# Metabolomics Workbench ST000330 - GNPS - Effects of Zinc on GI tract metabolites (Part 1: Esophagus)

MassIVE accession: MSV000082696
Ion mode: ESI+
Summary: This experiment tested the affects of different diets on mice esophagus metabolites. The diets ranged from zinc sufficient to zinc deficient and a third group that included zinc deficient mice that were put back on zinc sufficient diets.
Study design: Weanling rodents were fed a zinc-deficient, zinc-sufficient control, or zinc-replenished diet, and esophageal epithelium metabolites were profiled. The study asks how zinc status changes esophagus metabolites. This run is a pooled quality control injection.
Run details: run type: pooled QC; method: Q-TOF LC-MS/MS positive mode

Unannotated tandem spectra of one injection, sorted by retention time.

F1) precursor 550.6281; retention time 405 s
TRACE | 40.0084,69.0204,87.9686,101.8894,131.0885,178.0224,221.0523,222.9267,248.1578,254.9726,296.0578,298.3584,323.3872,370.0928,372.9259,411.2846,514.1754,516.4032,540.9832
MINOR | 85.0958
DOMINANT | 550.6269

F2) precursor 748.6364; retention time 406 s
TRACE | 456.2500,558.2473
MINOR | 45.0317,162.8458,169.1063,181.8499,198.8439,210.9392,309.3118,360.9009,371.2096,407.8392,407.9106,498.9332,556.0510,557.8536,582.2646,638.5488,684.5516,742.0372
DOMINANT | 184.0757,748.6425

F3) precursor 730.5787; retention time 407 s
TRACE | 113.1183,364.3068,510.5618,593.5695
MINOR | 44.0588,69.0765,97.0968,111.1174,121.1115,163.1361,167.1387,167.1850,279.2625,294.3199,364.2491,367.3107,548.5457,589.5569,642.7950
MAJOR | 83.0875,392.2887
DOMINANT | 339.2901

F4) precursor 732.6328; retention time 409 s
MINOR | 69.0675,101.9470,134.0711,150.9666,170.8283,307.3050,329.2700,339.2895,384.1810,487.5737,577.2351,631.1195,651.0639,655.7771,659.7402,684.1768
MAJOR | 340.2892,450.3327,530.6672
DOMINANT | 69.0410

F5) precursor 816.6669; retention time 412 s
TRACE | 86.0968,186.0793
MINOR | 185.0731,816.6641
DOMINANT | 184.0710

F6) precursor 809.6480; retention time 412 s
TRACE | 86.0932,149.1806,461.8774,586.5707,630.6269,750.7950,751.5897,751.8030
MINOR | 626.5924
DOMINANT | 750.5682,809.6484

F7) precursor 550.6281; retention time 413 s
TRACE | 45.0402,67.9173,81.8720,90.9832,98.9533,162.2004,194.2226,219.2522,224.9774,241.2922,376.1465,383.3372,394.8147,397.7192,445.5186,455.6853,463.2682,488.0233,490.5264,547.0931
MINOR | 46.0485
DOMINANT | 550.6326

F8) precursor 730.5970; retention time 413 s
TRACE | 93.0838,142.8779,208.0869,218.0899,287.3263,407.2263,489.0009,510.9885,549.3917,592.2910,640.3121,683.3632
MINOR | 93.0636,156.1348,265.2657,339.4150,364.2601,392.3020,447.8888,466.3284
MAJOR | 239.1337
DOMINANT | 339.2924

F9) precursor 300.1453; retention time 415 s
TRACE | 68.8820,90.9677,107.0627,126.1182,156.1069,157.0737,183.2001,227.7822,283.2224,292.1173,297.3340
MAJOR | 93.0589,300.1414
DOMINANT | 106.0667

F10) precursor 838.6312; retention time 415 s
TRACE | 140.0688,140.1039,171.9190,220.8134,241.0161,251.0053,286.7328,535.9182,585.3457,593.9241,598.3839,633.5536,657.0571,727.5410,743.8221,779.5184,780.1782,787.7579
MINOR | 146.9880,147.0538,779.5823
DOMINANT | 838.6298

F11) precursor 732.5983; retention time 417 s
TRACE | 57.0329,99.1240,141.9664,198.2463,300.0746,427.4915,450.3229,543.1232,571.6819,591.7632,607.5807,637.8379,698.2336
MINOR | 78.0319,85.1041,100.0036,297.0580,334.8855,392.2726,592.5907
MAJOR | 491.1367
DOMINANT | 591.5807

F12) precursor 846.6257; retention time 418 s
TRACE | 71.1037,99.0793,106.0417,121.1011,185.0708,393.8485,396.4830,397.3671,416.2008,494.3463,582.3883,662.2510
MINOR | 71.0857,120.9709,662.6033,663.4747
DOMINANT | 661.6036

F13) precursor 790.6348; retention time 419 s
TRACE | 57.0682,101.0966,155.8082,155.8883,183.1713,184.1720,184.9197,299.9126,308.9115,336.9972,428.4295,506.7511,544.1153,552.3994,605.5532,657.2744,689.2315,692.6771
MINOR | 60.0823,184.1228,186.0739
DOMINANT | 184.0687

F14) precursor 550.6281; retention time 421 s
TRACE | 133.1233,148.9700,154.1392,173.7993,195.0961,210.8804,212.9870,233.8902,280.9356,305.9734,328.1451,355.0197,368.3593,449.8143,465.8080,487.5661,511.2242,521.0360
MINOR | 133.0878
DOMINANT | 550.6235

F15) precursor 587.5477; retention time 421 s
TRACE | 57.0288,91.8625,133.1195,213.9109,234.1714,257.2497,265.1695,278.8406,308.3291,314.3220,316.2826,318.3547,321.1483,331.7994,362.3315,365.6811,513.0815,518.8254,573.6030
MINOR | 314.2778,552.4974
DOMINANT | 587.5454

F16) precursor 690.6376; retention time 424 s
TRACE | 81.0670,97.0614,296.2901,389.3878,406.3603,434.3878
MINOR | 44.0510,262.2430,263.2290,290.2928,291.2675,298.2773,309.3042,326.3009,452.4663,672.6260,690.6462
MAJOR | 280.2627,424.3859,452.4100
DOMINANT | 60.0448,308.2968

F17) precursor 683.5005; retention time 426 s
MAJOR | 65.0420,69.9300,95.0511,97.9561,165.8132,194.2308,295.1985,307.1403,347.2526,356.7550,408.8971,420.6540,457.9567,481.2576,514.2252,548.2488,570.3365,618.9032,622.2371,637.5724,646.7612
DOMINANT | 683.5038

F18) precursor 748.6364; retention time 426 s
TRACE | 40.0587,125.1139,128.1325,208.8494,216.0402,248.7830,257.1027,285.7025,459.5051,477.7121,504.2849,530.7709,572.3547,608.8979,610.9295,610.9964,643.6777,678.7529,699.5883,730.6738
MINOR | 282.2857
DOMINANT | 748.6375

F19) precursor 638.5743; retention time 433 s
TRACE | 67.0559,111.1370,486.1724,527.9562,603.6113
MINOR | 57.0701,78.0755,129.0642,155.8704,301.1001,311.2912,341.8231,342.4242,482.9609,489.2383,593.8959,603.5500,608.8843,621.5452
MAJOR | 111.1156,341.3110
DOMINANT | 337.2743

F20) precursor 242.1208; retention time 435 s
TRACE | 52.0810,59.0662,62.9902,135.0642,166.0277,166.0582,191.1925,214.0959
MINOR | 79.0518,93.0599,106.0940,135.0304,174.0453,196.0741
MAJOR | 120.0741
DOMINANT | 106.0655

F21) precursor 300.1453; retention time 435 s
TRACE | 71.9051,139.0250,242.8122,281.0223
MINOR | 65.0355,78.0383,79.0836,98.0902,98.1104,106.9829,118.9903,198.9419,270.0577,300.1495
MAJOR | 90.9625,98.0620,236.0793,283.1320
DOMINANT | 106.0667

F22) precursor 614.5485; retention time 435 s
TRACE | 77.0229,113.0143,141.9662,155.1823,159.0199,165.8427,228.2601,283.8268,313.2922,398.4410,419.7943,436.8172,489.2927,509.2326,516.0523,528.5652,529.5276,577.2575,583.3325
MINOR | 490.3340
DOMINANT | 614.5485

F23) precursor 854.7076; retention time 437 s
TRACE | 98.0592,222.1085,263.2392,269.1133,303.1385,331.3385,378.3815,408.3704,426.4933,455.4341,646.6154,674.8332
MINOR | 291.2685,384.3741,656.6417,692.6583,692.7269,854.7103
MAJOR | 60.0458,308.2939,674.6429
DOMINANT | 426.3942

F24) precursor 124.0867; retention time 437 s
MINOR | 115.9769
MAJOR | 73.9836,80.0519
DOMINANT | 41.0431

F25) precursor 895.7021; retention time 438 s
TRACE | 55.0362,178.9719,183.9238,212.9713,234.0665,284.6841,301.9677,310.0466,320.2231,353.3241,368.8450,398.3612,517.4901,574.1152,581.6857,691.7590,708.9756,781.3181,835.5090
MINOR | 184.0787,529.3571
DOMINANT | 895.7068

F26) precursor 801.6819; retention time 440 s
TRACE | 124.8895,183.9500,208.1532,240.9264,269.2740,380.1270,452.4048,466.8499,534.5748,609.1520,640.3058,660.1519,703.2357,704.1653,721.3774,762.8034
MINOR | 184.1185,561.5067,657.0138,660.5884,660.6481
DOMINANT | 184.0745

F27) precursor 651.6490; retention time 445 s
TRACE | 46.9963,71.0825,83.9791,98.9179,152.9006,179.0099,198.0356,270.2618,294.3167,310.3092,310.3687,339.6711,470.2943,493.0473,580.2148,634.9261,647.4703,649.7332
MINOR | 267.8643,369.3853,490.8679
DOMINANT | 59.0609

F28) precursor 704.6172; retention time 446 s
MINOR | 224.9802,275.9326,283.1082,384.7104,516.0917,613.2302,685.3606
MAJOR | 60.0438,85.0944,165.1555,184.0689,218.8032,325.2693,384.8456,449.3187,452.4467,685.2866,686.6251,701.9359
DOMINANT | 59.0635,74.0660,137.1295

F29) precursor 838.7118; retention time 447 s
MINOR | 137.1348,222.0952,226.9498,351.3601,368.3937,454.7805,476.4808,476.5770,537.9557,554.4232,572.4793,633.8976,659.1718,674.1304,775.2784,831.9933
MAJOR | 308.2936,410.4073,572.4382,676.6637,838.7077
DOMINANT | 60.0444

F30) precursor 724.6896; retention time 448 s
TRACE | 76.8871,89.0612,188.2177,194.8163,222.1723,291.9404,311.8290,326.3074,327.3246,339.9453,384.8567,416.6577,485.2983,575.2306,599.3533,618.7601,665.4610,707.1353,709.1891
MINOR | 59.0816,514.4593
DOMINANT | 59.0604

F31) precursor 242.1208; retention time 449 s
TRACE | 43.9408,93.9838,95.8637,100.9398,101.1020,106.1281,151.0878,158.1372,170.9629,196.8250
MINOR | 62.9886,79.0487,107.0629,116.0458
DOMINANT | 106.0620

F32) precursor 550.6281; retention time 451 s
TRACE | 71.0827,133.0882,194.7820,208.1535,214.7690,215.1227,220.9497,246.0628,255.2377,287.7258,343.1112,343.7904,389.8615,427.9432,449.1141,484.0722,532.9827
MINOR | 132.1299,298.3535
DOMINANT | 550.6274

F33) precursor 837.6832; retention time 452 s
TRACE | 144.8760,146.0469,260.8299,303.1904,321.7871,393.9024,429.8553,502.3461,567.7737,605.2462,610.4290,676.6666,699.7819,779.0692,779.1353,779.6083,781.9775,782.5864,810.8129
MINOR | 654.5978
MAJOR | 778.6097
DOMINANT | 837.6747

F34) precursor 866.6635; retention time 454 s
TRACE | 56.9660,59.0671,146.9905,214.9964,215.7969,440.3182,443.1065,452.3072,568.4859,595.3536,622.4830,640.7713,691.0423,760.5051,765.6415,778.6193,779.5905,837.6683
MINOR | 683.5963,808.6113
MAJOR | 807.5803
DOMINANT | 866.6553

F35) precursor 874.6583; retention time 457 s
TRACE | 258.1853,352.2940,414.0355,468.6640,544.1672,647.7402,699.5670,820.5608,827.9963
MINOR | 184.0663,184.0962,193.0633,468.5429,471.5285,668.5343,694.6675,712.6971,768.1779,839.0937
MAJOR | 293.0996,690.6375
DOMINANT | 689.6410

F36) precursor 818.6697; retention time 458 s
TRACE | 161.1072,184.1841,266.1612,306.1143,472.4879
MINOR | 693.2172,818.6718
DOMINANT | 184.0720

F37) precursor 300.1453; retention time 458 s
TRACE | 74.9502,101.9355,106.0948,107.0741,124.9660,193.1353,202.2060,204.8759,236.1148,240.1414
MINOR | 236.0650,252.0818
MAJOR | 106.0634
DOMINANT | 93.0560

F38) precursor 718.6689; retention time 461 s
TRACE | 67.0537,85.0986,109.0651,109.0924,125.1347,219.2040,254.1934,284.2109,290.3008,291.2572,326.3412,336.3047,406.4053,407.3819,410.3968,417.3614
MINOR | 326.3075,434.3934
MAJOR | 60.0433,452.4102,700.6590
DOMINANT | 308.2942

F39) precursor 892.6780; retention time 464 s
TRACE | 71.0722,146.9748,263.2419,291.1168,307.7448,345.1764,431.4915,510.6106,519.0455,553.3644,663.4045,704.7645,710.6194,743.9949,833.7161,834.6205,835.4638,890.1936
MINOR | 86.0948,709.6157,833.5947
DOMINANT | 892.6794

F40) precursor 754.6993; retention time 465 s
MINOR | 59.0724,145.9498,303.2577,326.3037,368.3677,492.5338,619.3898,738.4588
MAJOR | 60.0467,291.2590,308.2893,674.6079,675.6525,692.6087,692.6655,719.7775
DOMINANT | 418.0634,492.4518,713.3660,718.6624,723.9675,736.6754

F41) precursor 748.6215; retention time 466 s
TRACE | 47.0280,137.1428,142.0279,163.1684,278.7354,281.1092,295.0407,359.7125,420.3596,430.3856,454.9377,471.9777,489.8902,712.3134,741.5970
MINOR | 226.2494,294.2638,350.9739,355.9418,365.2673,606.0522
DOMINANT | 748.6243

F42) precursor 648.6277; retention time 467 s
TRACE | 81.0653,442.2970
MINOR | 252.2690,282.2753,630.6166
DOMINANT | 264.2684

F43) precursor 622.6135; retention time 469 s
TRACE | 93.0692,310.3119,573.1998,586.5970
MINOR | 282.2739,292.2960,604.5901
DOMINANT | 264.2675

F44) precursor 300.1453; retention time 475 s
TRACE | 128.9923,160.0574,177.1478,217.8019,223.8196,251.8910,252.2067,295.9986
MINOR | 42.0383,137.0275,216.1181,252.0881,259.8669
MAJOR | 106.0661,300.1458
DOMINANT | 93.0589

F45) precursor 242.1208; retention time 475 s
MINOR | 51.0309,55.0532,66.9036,77.0345,88.9843,89.0427,92.0469,120.0738,123.9985,125.9248,128.8397,150.0779,178.0613,197.1076
MAJOR | 93.0552,150.0407
DOMINANT | 106.0665

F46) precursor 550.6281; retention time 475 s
TRACE | 44.0095,45.0290,58.0381,59.9036,60.0848,74.9056,88.0924,156.8831,293.0280,303.2470,303.3070,334.9021,346.8652,346.9218,369.9160,389.9677,394.7351,405.2268,509.2121,543.5765,546.7978
DOMINANT | 550.6280

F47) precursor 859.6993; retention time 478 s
TRACE | 82.9432,855.8358
MINOR | 184.1035
MAJOR | 859.7116
DOMINANT | 184.0724

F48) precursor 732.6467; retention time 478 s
MINOR | 65.9201,100.9637,150.8141,190.9385,244.2684,253.0103,271.8069,292.9033,309.3496,311.0477,409.8143,436.4214,457.4133,460.0860,513.2919,577.4235,583.5823,620.2027,658.9879,686.0534,690.8585
DOMINANT | 732.6492

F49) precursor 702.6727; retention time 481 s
MINOR | 81.0692,81.0895,123.1154,162.0902,211.0485,278.2860,291.2685,296.2944,298.2735,306.8818,326.3010,327.3064,386.2820,422.4331,464.4419,472.8025,582.8998
MAJOR | 308.2963,684.6646,702.6672
DOMINANT | 60.0468,436.4200

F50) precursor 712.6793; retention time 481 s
TRACE | 362.4188,427.6932,694.8968
MINOR | 68.9153,71.0903,109.1141,158.0155,261.2613,290.2816,482.0621,502.1839,584.6803,676.7874,677.5782,712.6809
MAJOR | 60.0436,308.2918,310.3063,326.3051,658.6403
DOMINANT | 676.6683,694.6625

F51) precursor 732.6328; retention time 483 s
TRACE | 62.0386,83.0880,111.9649,113.1435,154.1907,187.9184,206.7716,272.8209,317.0033,525.2714,533.8455,593.0840,672.7278,688.8226,690.1212
MINOR | 80.9487,89.0655,154.1634,305.2724,452.4001,672.6557
DOMINANT | 732.6421

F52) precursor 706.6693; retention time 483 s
TRACE | 384.3836,426.4127,456.2401,517.5280,553.9119,596.5444,616.5064,633.0302,701.8083
MINOR | 67.0570,162.1280,292.9151,336.0274,398.3955,398.4841,440.3997,692.3560
MAJOR | 131.8821,291.2743,688.6448
DOMINANT | 60.0465,308.2899

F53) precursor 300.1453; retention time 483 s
TRACE | 57.0743,64.0267,78.0956,203.0467,203.1122,260.3012
MINOR | 78.0354,89.0655,90.9671,93.0836,106.1310,175.1708,208.0618,219.9522,282.1403,300.1448
MAJOR | 65.0375,93.0560,132.0912,175.0980
DOMINANT | 94.0666,106.0660

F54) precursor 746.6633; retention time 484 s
TRACE | 83.0566,188.9277,196.7688,208.8438,339.9560,342.3007,343.2995,343.3446,347.1320,413.7754,453.2612,483.0738,505.9999,555.0853,557.5316,648.0476,660.3298,683.3466,693.5331,739.6759
MINOR | 420.0259
DOMINANT | 746.6608

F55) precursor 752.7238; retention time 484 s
TRACE | 61.0621,173.8525,245.9548,297.8194,313.8510,314.8290,362.7353,376.0392,382.7342,387.0558,504.8525,517.9483,551.4680,631.9756,646.1772,691.0420,691.2095,700.5598,737.0862
MINOR | 60.0418
MAJOR | 59.0835
DOMINANT | 59.0628

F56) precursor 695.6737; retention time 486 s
TRACE | 57.0655,60.0457,121.1016,311.3022,367.3922,512.2111,680.6382
MINOR | 59.0601,292.2938,659.6522,695.6762
DOMINANT | 677.6630

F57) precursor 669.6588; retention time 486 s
TRACE | 175.0892,199.1379,212.2172,283.2909,299.3082,300.2033,318.3067,367.6652,413.3930,615.6487,618.3403,652.6436
MINOR | 60.0428,61.0535,282.2702,300.2920,301.2947,311.3098,347.3246,633.6262,650.6346
DOMINANT | 651.6445

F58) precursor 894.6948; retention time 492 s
TRACE | 69.0110,86.0981,139.9668,146.9888,226.9418,247.9593,370.7394,401.3131,415.2755,465.3094,499.9220,514.8629,536.0037,614.4126,631.3267,689.6642,690.6802,839.9354,846.4803
MINOR | 711.6185,835.6285
DOMINANT | 894.6854

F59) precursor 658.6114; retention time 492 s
TRACE | 133.9117,143.8582,167.1399,221.8729,284.9750,291.9151,305.2199,392.2764,400.1057,406.1723,438.0671,462.9817,486.7816,489.2339,491.2902,506.0542,530.2422,533.7753,617.5471,628.5874
MINOR | 216.9621
DOMINANT | 658.6125

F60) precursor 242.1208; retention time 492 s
TRACE | 62.9925,78.0702,79.0860,86.8620,93.0557,97.0259,107.0734,111.9847,134.9407,147.9068,169.9476,196.0866
MINOR | 78.0403
MAJOR | 79.0549
DOMINANT | 106.0628

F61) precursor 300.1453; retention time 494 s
TRACE | 55.0192,59.0019,139.8147,156.1854,156.9235,249.1806,251.8627,256.2223,257.0284,258.1508,260.2825,281.1857,282.1300,282.2464,290.9397,293.7783
MINOR | 92.0475,93.0564,300.1416
DOMINANT | 106.0627

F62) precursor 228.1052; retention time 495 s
MINOR | 41.0387,46.0288,67.0618,92.0553,104.0447,120.1204,140.9958,152.0422,160.9304,177.9126,213.0212
MAJOR | 58.0723,79.0517,106.0661,133.9934
DOMINANT | 170.0608

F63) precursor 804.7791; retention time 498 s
TRACE | 296.8507,310.3099,359.0366,559.5277,602.4374,768.9028,783.6468,789.2921
MINOR | 221.1290,280.3018,518.5012,532.7206,552.0474,610.9343,745.9715,768.8054,786.8622,787.7558,787.9794
MAJOR | 768.7410
DOMINANT | 292.3054,786.7690
